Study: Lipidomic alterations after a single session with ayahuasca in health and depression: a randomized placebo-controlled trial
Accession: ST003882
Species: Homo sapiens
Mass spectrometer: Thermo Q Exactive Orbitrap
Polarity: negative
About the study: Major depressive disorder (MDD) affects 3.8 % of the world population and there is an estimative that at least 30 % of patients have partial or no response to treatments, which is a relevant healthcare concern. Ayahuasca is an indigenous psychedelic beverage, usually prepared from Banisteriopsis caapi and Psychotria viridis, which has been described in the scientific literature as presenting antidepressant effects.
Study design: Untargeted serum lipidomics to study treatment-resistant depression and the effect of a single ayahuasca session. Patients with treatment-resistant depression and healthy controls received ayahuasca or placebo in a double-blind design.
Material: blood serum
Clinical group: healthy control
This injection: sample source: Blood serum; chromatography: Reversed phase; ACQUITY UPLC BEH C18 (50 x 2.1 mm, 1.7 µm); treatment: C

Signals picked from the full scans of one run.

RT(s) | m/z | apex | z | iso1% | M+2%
123 | 146.9612 | 1.2e5 | - | - | -
124 | 130.0873 | 9.0e4 | - | - | -
127 | 603.3173 | 9.5e4 | - | - | -
128 | 330.9558 | 1.4e5 | - | - | -
129 | 395.1896 | 1.1e5 | - | - | -
129 | 381.2045 | 7.7e4 | - | - | -
130 | 175.0975 | 9.0e4 | - | - | -
130 | 149.0607 | 7.9e4 | - | - | -
131 | 323.1895 | 1.4e5 | - | - | -
131 | 125.9001 | 8.5e4 | - | - | -
133 | 309.2048 | 2.0e5 | - | - | -
134 | 376.9439 | 8.0e4 | - | - | -
134 | 409.2361 | 2.0e5 | - | - | -
134 | 334.9928 | 7.6e4 | - | - | -
137 | 172.9638 | 7.7e4 | - | - | -
138 | 320.9969 | 2.5e5 | - | - | -
138 | 238.9941 | 1.8e5 | - | - | -
138 | 412.9047 | 1.7e5 | - | - | -
138 | 270.9350 | 1.7e5 | - | - | -
138 | 142.9751 | 1.7e5 | - | - | -
138 | 402.9999 | 1.0e5 | - | - | -
138 | 179.0714 | 8.2e4 | - | - | -
139 | 330.9017 | 2.1e5 | - | - | -
139 | 408.8792 | 1.4e5 | - | - | -
139 | 352.9380 | 1.3e5 | - | - | -
139 | 162.9398 | 1.2e5 | - | - | -
139 | 430.8609 | 1.2e5 | - | - | -
140 | 540.3215 | 9.8e4 | - | - | -
140 | 589.3387 | 1.4e5 | - | - | -
140 | 144.0277 | 1.4e5 | - | - | -
141 | 435.2517 | 9.6e4 | - | - | -
141 | 434.9410 | 7.7e4 | - | - | -
142 | 141.0628 | 1.2e5 | - | - | -
142 | 165.0408 | 8.0e4 | - | - | -
143 | 125.9001 | 1.2e5 | - | - | -
144 | 314.8733 | 9.9e4 | - | - | -
145 | 146.9717 | 1.1e5 | - | - | -
145 | 140.9129 | 1.1e5 | - | - | -
146 | 140.9722 | 1.5e5 | - | - | -
146 | 173.0455 | 7.8e4 | - | - | -
